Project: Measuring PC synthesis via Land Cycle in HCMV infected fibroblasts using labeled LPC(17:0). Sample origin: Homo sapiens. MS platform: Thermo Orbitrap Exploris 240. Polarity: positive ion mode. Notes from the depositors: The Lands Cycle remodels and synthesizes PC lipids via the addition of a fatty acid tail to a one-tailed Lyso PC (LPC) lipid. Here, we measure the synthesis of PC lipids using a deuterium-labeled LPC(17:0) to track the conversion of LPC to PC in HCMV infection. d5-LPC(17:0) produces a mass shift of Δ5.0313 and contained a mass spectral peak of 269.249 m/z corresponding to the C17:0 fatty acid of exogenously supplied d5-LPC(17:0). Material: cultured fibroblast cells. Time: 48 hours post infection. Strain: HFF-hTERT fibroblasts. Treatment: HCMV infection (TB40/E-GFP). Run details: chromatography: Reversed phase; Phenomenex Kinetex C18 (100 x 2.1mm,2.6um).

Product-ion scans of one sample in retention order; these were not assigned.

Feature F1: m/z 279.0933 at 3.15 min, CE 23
63.9478 : 54
119.1240 : 48
162.8774 : 55
279.0930 : 1000

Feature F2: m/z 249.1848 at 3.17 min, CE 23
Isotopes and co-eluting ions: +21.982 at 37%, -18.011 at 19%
58.0158 : 56
71.0528 : 69
167.1654 : 60
172.0112 : 66
205.0267 : 60
216.0899 : 63
231.1738 : 59
231.2113 : 76
249.1845 : 1000

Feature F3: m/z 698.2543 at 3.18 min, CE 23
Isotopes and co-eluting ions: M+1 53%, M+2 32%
80.9480 : 762
92.8908 : 479
228.9662 : 1000
239.0947 : 644
248.7580 : 534
295.1017 : 589
330.2628 : 487
492.8595 : 558
544.3610 : 553
677.9862 : 505

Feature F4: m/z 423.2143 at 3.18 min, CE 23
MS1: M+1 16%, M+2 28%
68.9491 : 59
82.0321 : 60
221.2365 : 63
228.9652 : 117
423.2141 : 1000

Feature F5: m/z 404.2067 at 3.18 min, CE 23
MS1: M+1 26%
70.1568 : 406
72.6327 : 399
88.9783 : 559
102.6520 : 469
178.1024 : 442
228.9673 : 1000

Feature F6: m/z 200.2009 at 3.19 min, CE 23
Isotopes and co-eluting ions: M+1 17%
88.0758 : 6
200.2008 : 1000

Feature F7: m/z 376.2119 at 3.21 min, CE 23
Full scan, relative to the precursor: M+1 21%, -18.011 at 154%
163.1607 : 450
217.9348 : 434
228.9574 : 1000
228.9722 : 925
231.9372 : 470
232.2755 : 533

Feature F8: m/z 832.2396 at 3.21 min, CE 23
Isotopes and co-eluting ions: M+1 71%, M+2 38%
182.8860 : 101
183.8645 : 102
202.0889 : 219
239.0959 : 137
281.0511 : 155
299.0628 : 183
355.0696 : 1000
375.3603 : 101
415.0364 : 254

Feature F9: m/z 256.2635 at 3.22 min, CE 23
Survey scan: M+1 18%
228.9673 : 5
256.2633 : 1000

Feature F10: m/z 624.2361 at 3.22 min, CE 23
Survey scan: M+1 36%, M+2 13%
67.5591 : 696
69.8880 : 708
80.5329 : 779
87.2232 : 685
99.7620 : 677
111.4734 : 826
141.5663 : 769
228.9710 : 1000
236.8837 : 852
247.4272 : 829

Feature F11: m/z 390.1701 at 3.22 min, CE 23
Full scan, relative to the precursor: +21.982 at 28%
88.9670 : 682
138.8238 : 813
192.1848 : 689
228.9680 : 1000
244.9781 : 822

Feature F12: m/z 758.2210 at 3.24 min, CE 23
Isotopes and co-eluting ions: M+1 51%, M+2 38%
149.0450 : 125
221.0849 : 179
225.0430 : 121
239.0953 : 163
281.0509 : 405
295.1025 : 78
299.0618 : 1000
341.0179 : 143
355.0701 : 533
359.0284 : 413
415.0358 : 542
429.0882 : 645
503.1072 : 554
758.2199 : 108

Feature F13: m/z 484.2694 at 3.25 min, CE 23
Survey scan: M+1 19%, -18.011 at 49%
155.1284 : 322
202.8974 : 285
211.9444 : 305
241.8642 : 292
303.1881 : 354
484.2748 : 1000

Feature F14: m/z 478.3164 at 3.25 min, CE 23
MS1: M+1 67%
90.1180 : 724
130.0954 : 774
149.1902 : 721
184.9165 : 793
228.9633 : 1000
425.4018 : 821

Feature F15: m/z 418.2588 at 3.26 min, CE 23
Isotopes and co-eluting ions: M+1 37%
114.0865 : 1000
217.8555 : 921
276.8360 : 938
397.2424 : 977

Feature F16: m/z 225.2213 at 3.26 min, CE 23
51.9427 : 242
86.1106 : 250
113.0963 : 253
159.9579 : 259
180.0585 : 277
186.9051 : 267
225.2213 : 1000

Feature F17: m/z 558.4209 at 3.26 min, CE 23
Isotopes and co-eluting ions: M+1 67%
60.0813 : 568
117.0995 : 504
161.8659 : 577
171.9895 : 506
226.0837 : 531
228.9652 : 1000
435.1518 : 627

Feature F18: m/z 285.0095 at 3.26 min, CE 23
129.8970 : 737
267.1751 : 1000

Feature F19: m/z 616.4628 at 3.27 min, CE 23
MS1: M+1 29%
129.9413 : 838
228.9647 : 1000
353.2195 : 740
480.8134 : 866
495.1266 : 845

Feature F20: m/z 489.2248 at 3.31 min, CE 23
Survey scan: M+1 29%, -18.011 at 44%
52.9578 : 67
118.8740 : 70
163.0702 : 59
179.0901 : 61
200.8585 : 59
202.0597 : 86
228.9604 : 128
228.9717 : 87
293.9057 : 58
375.0313 : 63
414.9178 : 61
441.8626 : 84
450.7385 : 71
489.2249 : 1000

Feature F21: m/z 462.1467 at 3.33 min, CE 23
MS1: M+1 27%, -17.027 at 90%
54.9137 : 892
68.0691 : 973
69.0341 : 898
127.8836 : 933
151.1467 : 1000
221.8219 : 933
309.0269 : 901
454.0127 : 979

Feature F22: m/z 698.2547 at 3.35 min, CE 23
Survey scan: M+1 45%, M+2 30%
79.9796 : 417
80.9478 : 636
119.0847 : 533
171.0603 : 415
202.0890 : 824
228.9637 : 1000
369.1216 : 534
676.9445 : 524

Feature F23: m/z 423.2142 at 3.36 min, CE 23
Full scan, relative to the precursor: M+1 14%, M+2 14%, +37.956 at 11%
61.0503 : 47
79.0141 : 48
167.1523 : 46
202.0777 : 237
423.2140 : 1000

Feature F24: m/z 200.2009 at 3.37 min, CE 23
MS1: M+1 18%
88.0758 : 8
200.2009 : 1000

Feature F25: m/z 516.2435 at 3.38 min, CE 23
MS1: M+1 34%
61.0528 : 13
65.0493 : 14
114.8824 : 15
172.9191 : 12
202.0780 : 72
213.8759 : 13
216.9299 : 16
228.9689 : 19
457.2336 : 15
474.2429 : 13
496.0208 : 14
516.2432 : 1000

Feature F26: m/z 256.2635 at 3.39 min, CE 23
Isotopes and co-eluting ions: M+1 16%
202.0781 : 8
256.2633 : 1000

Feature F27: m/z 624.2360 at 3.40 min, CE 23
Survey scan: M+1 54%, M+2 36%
108.1128 : 261
128.9844 : 264
190.7851 : 293
202.0779 : 1000
228.9601 : 655
357.4312 : 321

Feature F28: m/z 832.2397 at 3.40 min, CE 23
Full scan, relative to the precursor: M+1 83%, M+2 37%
176.1043 : 88
202.0783 : 353
221.0845 : 137
228.9683 : 146
239.0944 : 85
281.0508 : 179
299.0620 : 280
355.0022 : 96
355.0703 : 1000
415.0389 : 198
429.0880 : 109
532.0516 : 90
729.1436 : 85
736.9338 : 84

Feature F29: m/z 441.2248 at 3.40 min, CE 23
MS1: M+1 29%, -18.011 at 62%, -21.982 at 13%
175.9975 : 36
202.0780 : 159
221.9518 : 35
228.9653 : 44
242.8407 : 31
441.2242 : 1000

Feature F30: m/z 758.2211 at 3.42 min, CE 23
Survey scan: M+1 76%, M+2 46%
80.9478 : 71
221.0848 : 148
228.9674 : 75
239.0954 : 143
281.0500 : 295
295.1040 : 80
299.0616 : 1000
341.0176 : 106
355.0694 : 372
359.0285 : 282
379.2946 : 53
415.0359 : 407
429.0885 : 502
503.1078 : 557

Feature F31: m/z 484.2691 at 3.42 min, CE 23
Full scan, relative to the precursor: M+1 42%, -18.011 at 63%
74.9106 : 298
79.0520 : 269
90.0648 : 283
145.8388 : 314
188.1511 : 253
202.0657 : 775
275.2754 : 278
311.7953 : 345
320.2800 : 300
371.3905 : 360
374.7748 : 293
383.7236 : 305
484.2755 : 1000

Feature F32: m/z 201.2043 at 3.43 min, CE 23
131.9854 : 25
136.8496 : 20
151.9411 : 22
201.2044 : 1000

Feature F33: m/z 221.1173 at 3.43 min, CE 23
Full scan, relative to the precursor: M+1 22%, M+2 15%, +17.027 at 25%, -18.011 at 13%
59.9173 : 39
79.9834 : 35
90.9767 : 47
124.0003 : 39
139.0241 : 40
202.0656 : 91
209.7736 : 38
221.1172 : 1000

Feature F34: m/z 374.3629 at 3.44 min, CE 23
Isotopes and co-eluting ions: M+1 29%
242.2440 : 73
361.8398 : 53
374.3631 : 1000

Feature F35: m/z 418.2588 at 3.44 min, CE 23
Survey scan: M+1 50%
60.0059 : 432
65.0370 : 519
120.1026 : 450
228.9639 : 1000
293.8327 : 513
295.9859 : 433

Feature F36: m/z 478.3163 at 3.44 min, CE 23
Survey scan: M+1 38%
52.9816 : 926
57.9368 : 977
145.8546 : 1000
228.9640 : 985

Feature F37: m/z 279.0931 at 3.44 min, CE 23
88.9785 : 87
228.9701 : 71
257.8942 : 63
279.0936 : 1000

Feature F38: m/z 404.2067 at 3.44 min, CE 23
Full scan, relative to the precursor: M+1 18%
85.5805 : 646
105.0901 : 691
105.4974 : 621
205.2534 : 650
228.9629 : 1000
266.6131 : 720
289.3730 : 600

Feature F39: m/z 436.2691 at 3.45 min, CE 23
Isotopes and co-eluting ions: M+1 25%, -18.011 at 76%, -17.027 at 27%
65.0764 : 787
102.1007 : 839
228.9630 : 1000
262.7704 : 723
390.1046 : 757
433.0412 : 791

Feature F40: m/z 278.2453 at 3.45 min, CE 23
58.3673 : 510
62.1070 : 468
64.2424 : 496
64.3218 : 564
73.5867 : 512
75.8613 : 531
79.8235 : 470
83.1675 : 511
108.6989 : 528
278.2461 : 1000

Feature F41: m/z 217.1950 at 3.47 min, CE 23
90.1153 : 77
185.9190 : 85
209.7832 : 77
217.1949 : 1000

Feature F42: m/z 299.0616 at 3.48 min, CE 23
54.0182 : 388
199.0734 : 972
223.2492 : 427
299.0618 : 1000

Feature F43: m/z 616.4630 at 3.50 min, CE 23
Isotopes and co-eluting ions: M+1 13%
76.0666 : 913
105.1423 : 1000
417.5058 : 940
501.1872 : 934

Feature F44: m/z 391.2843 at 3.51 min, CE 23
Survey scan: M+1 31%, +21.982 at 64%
72.0522 : 1000
94.9358 : 726
219.1630 : 770

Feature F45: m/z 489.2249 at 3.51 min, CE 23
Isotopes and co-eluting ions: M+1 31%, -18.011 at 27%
202.0657 : 87
228.9600 : 74
228.9721 : 62
248.0240 : 51
295.1733 : 45
400.9841 : 48
489.2246 : 1000

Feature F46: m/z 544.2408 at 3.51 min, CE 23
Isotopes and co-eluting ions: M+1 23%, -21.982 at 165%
71.0258 : 63
144.1500 : 60
152.1719 : 62
184.0733 : 71
190.8673 : 63
328.0531 : 60
333.4033 : 68
487.6828 : 59
544.2404 : 1000

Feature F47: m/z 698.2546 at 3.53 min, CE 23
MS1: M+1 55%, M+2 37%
80.9480 : 575
202.0657 : 855
213.8109 : 665
228.9639 : 1000
295.1037 : 908
348.1374 : 623
369.1219 : 681
555.2630 : 707

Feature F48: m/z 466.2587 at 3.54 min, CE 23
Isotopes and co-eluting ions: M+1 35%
78.0806 : 830
139.1774 : 1000
184.0032 : 835
305.0353 : 794
331.2885 : 801
349.1890 : 877

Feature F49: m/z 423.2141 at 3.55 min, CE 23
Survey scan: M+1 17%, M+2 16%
87.8679 : 51
126.1365 : 52
135.8773 : 53
233.9408 : 61
242.7699 : 51
423.2138 : 1000

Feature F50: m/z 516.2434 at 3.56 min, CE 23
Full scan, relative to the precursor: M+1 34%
71.0852 : 19
81.9341 : 20
135.0927 : 18
228.9622 : 35
342.0395 : 22
457.2302 : 56
516.2432 : 1000

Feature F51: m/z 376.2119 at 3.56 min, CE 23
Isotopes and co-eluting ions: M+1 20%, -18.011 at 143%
115.8430 : 964
153.9781 : 903
157.8155 : 864
174.1691 : 1000
266.7152 : 960
357.3824 : 971

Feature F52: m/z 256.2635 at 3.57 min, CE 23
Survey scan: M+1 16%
256.2632 : 1000

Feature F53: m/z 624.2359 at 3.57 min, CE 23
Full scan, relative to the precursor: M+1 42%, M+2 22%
163.9466 : 323
176.8096 : 315
228.9626 : 1000
228.9768 : 574
505.8297 : 408

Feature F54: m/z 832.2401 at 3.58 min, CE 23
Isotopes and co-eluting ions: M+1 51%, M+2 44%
221.0843 : 180
228.9624 : 238
239.0948 : 158
281.0510 : 148
299.0625 : 374
355.0702 : 1000
359.0294 : 137
399.0529 : 99
415.0392 : 127
429.0876 : 264
503.1096 : 130

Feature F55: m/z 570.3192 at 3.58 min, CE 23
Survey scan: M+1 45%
71.0916 : 71
80.0634 : 66
83.0185 : 70
88.0561 : 74
88.1022 : 68
118.9776 : 77
137.1562 : 79
184.0733 : 1000
337.6650 : 74
411.0171 : 68
411.2177 : 76
423.2237 : 70
484.1977 : 75
570.3217 : 131

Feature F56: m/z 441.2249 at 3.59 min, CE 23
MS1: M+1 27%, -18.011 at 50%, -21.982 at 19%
86.0970 : 33
245.1269 : 36
268.1473 : 34
321.2942 : 36
358.1000 : 37
391.4435 : 34
441.2244 : 1000

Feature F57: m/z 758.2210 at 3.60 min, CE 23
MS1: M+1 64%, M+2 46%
80.9479 : 104
149.0450 : 114
221.0841 : 126
228.9659 : 78
239.0955 : 199
281.0504 : 378
299.0618 : 1000
341.0183 : 103
355.0700 : 455
359.0296 : 210
415.0372 : 360
429.0882 : 609
503.1069 : 451
758.2188 : 109

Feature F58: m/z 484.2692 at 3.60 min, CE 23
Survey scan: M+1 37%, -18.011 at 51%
161.9836 : 216
202.0889 : 464
228.9612 : 419
324.0004 : 262
398.3418 : 225
484.2736 : 1000

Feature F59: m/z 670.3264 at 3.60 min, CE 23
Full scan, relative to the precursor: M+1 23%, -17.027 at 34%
95.0723 : 828
133.1568 : 797
135.8497 : 883
155.9053 : 947
220.1115 : 1000
462.5335 : 751
518.9781 : 898
654.1193 : 845

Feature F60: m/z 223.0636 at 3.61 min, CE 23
75.9214 : 113
147.1874 : 160
219.9422 : 150
223.0636 : 1000

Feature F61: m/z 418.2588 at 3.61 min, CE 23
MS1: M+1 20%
54.9870 : 371
218.1423 : 404
228.8059 : 411
228.9665 : 1000
231.2663 : 344
253.7940 : 406

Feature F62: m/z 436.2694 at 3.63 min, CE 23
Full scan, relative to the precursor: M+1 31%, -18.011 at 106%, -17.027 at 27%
66.0392 : 158
202.0782 : 1000
203.1110 : 178
212.2073 : 166
228.9691 : 321

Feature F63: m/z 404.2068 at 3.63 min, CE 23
143.8178 : 198
162.0550 : 196
190.9622 : 266
202.0779 : 1000
228.9628 : 328
267.9238 : 181
283.2395 : 197
330.7753 : 195
387.1426 : 235

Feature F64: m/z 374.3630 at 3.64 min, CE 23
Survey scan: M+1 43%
88.9780 : 126
92.8995 : 70
152.0716 : 68
158.2030 : 64
176.1148 : 69
180.9053 : 63
202.0780 : 337
228.9671 : 98
341.7887 : 70
374.3641 : 1000

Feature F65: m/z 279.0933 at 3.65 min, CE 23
58.9096 : 55
65.9384 : 51
85.9736 : 57
202.0777 : 382
203.0831 : 82
228.9642 : 113
279.0936 : 1000

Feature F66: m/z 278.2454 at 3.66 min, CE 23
122.0840 : 163
131.8744 : 176
202.0780 : 1000
246.0556 : 180
278.2471 : 276

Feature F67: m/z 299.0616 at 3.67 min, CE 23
154.1899 : 602
169.1288 : 579
199.0722 : 822
225.1278 : 1000
228.9632 : 730
239.1996 : 562
255.3195 : 607
299.0627 : 800

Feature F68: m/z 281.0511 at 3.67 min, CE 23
66.0811 : 202
127.0677 : 224
130.1631 : 202
202.0889 : 382
276.9029 : 182
281.0517 : 1000

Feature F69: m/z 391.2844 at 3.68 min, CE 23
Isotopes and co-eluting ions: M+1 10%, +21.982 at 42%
52.9343 : 668
86.9938 : 587
192.9600 : 585
202.0658 : 976
202.0889 : 1000
211.8022 : 596
228.9656 : 624

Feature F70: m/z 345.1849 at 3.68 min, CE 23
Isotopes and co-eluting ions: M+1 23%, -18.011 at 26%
72.9055 : 456
102.0871 : 435
184.9837 : 525
228.9682 : 1000

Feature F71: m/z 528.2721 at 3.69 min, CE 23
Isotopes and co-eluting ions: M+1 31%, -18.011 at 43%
79.0285 : 476
104.0837 : 433
165.1761 : 445
193.1392 : 472
224.1491 : 424
228.9631 : 1000
488.0680 : 524

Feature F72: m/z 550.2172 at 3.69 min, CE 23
58.9551 : 496
148.9873 : 569
189.1477 : 580
228.9660 : 1000
507.2095 : 634

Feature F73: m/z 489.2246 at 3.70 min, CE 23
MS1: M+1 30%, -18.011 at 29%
85.0708 : 56
98.1049 : 50
106.1371 : 53
142.9629 : 57
221.2815 : 47
228.9598 : 73
228.9714 : 82
233.1123 : 51
489.2254 : 1000

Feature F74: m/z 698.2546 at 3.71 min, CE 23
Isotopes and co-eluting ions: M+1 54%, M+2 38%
80.9480 : 1000
88.9323 : 764
92.1209 : 792
145.8983 : 829
167.1884 : 849
178.8277 : 814
193.7988 : 660
299.0623 : 847
349.9273 : 725

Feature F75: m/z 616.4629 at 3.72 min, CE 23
89.0598 : 858
126.1351 : 1000
216.9456 : 847
328.0810 : 870
397.8800 : 838

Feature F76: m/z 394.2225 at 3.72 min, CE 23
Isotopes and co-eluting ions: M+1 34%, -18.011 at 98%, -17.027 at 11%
60.9307 : 780
109.0363 : 803
130.1061 : 798
240.7572 : 909
305.0476 : 874
333.1838 : 1000

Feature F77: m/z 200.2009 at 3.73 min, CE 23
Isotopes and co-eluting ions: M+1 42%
164.0050 : 13
178.0148 : 13
200.2009 : 1000

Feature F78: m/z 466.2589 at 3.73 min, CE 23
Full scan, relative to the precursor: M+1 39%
83.9566 : 580
172.0425 : 573
202.0657 : 1000
342.2477 : 599

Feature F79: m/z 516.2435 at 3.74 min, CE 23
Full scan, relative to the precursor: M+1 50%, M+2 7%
88.9705 : 26
96.0155 : 27
100.0060 : 28
166.0784 : 27
228.9636 : 36
404.8864 : 33
430.9561 : 30
457.2323 : 93
516.2429 : 1000

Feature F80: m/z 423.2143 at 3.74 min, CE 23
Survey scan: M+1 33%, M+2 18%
113.9667 : 55
122.0752 : 61
214.9716 : 48
228.9612 : 75
423.2139 : 1000

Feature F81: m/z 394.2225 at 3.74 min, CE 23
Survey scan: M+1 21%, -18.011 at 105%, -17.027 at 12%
65.0616 : 891
118.0819 : 911
131.1205 : 858
140.8719 : 814
190.8846 : 924
192.9111 : 896
200.2376 : 846
245.9255 : 854
294.7715 : 890
389.7397 : 1000

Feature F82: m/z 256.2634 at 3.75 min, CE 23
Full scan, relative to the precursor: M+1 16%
256.2632 : 1000

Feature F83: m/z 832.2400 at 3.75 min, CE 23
123.8706 : 83
130.0676 : 89
202.0889 : 161
221.0838 : 100
228.9572 : 92
228.9697 : 203
239.0956 : 118
281.0525 : 117
299.0622 : 241
355.0695 : 1000
355.0916 : 91
415.0359 : 153
429.0898 : 176

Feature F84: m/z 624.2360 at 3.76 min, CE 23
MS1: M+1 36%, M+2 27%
96.9221 : 763
111.0053 : 685
126.9975 : 830
150.9674 : 718
165.1673 : 728
174.0389 : 824
175.2134 : 698
300.0925 : 1000

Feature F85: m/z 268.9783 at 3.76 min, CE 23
68.0698 : 519
120.0908 : 519
160.9084 : 574
202.0889 : 1000
259.7433 : 609
268.9784 : 710

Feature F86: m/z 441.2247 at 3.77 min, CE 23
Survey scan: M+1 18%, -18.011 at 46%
53.9575 : 31
85.9200 : 32
112.9966 : 35
115.8402 : 33
124.0562 : 33
228.9639 : 40
328.9232 : 34
441.2244 : 1000

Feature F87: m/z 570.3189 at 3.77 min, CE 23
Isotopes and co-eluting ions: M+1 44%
184.0732 : 1000
202.0890 : 99
221.8100 : 57
224.2805 : 62
241.8388 : 65
295.2223 : 66
333.9409 : 51
371.4233 : 62
392.7763 : 63
416.2659 : 61
549.3434 : 67
570.3208 : 141

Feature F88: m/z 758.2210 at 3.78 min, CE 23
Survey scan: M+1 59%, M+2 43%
149.0448 : 135
221.0846 : 170
225.0434 : 126
228.9670 : 79
239.0952 : 166
281.0505 : 418
299.0615 : 1000
341.0184 : 167
355.0702 : 334
359.0279 : 339
415.0368 : 361
429.0880 : 469
503.1072 : 563
758.2192 : 84

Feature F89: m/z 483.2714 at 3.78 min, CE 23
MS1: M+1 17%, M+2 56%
66.9438 : 933
112.0884 : 1000
192.1106 : 735
336.8974 : 901
356.0056 : 870

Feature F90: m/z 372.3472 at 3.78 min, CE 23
55.0255 : 537
76.0117 : 598
139.8696 : 647
238.8181 : 621
356.0696 : 896
366.3439 : 592
372.3471 : 1000

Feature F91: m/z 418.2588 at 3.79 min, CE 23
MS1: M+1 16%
70.9634 : 934
214.9451 : 1000
228.9595 : 863
351.7647 : 938
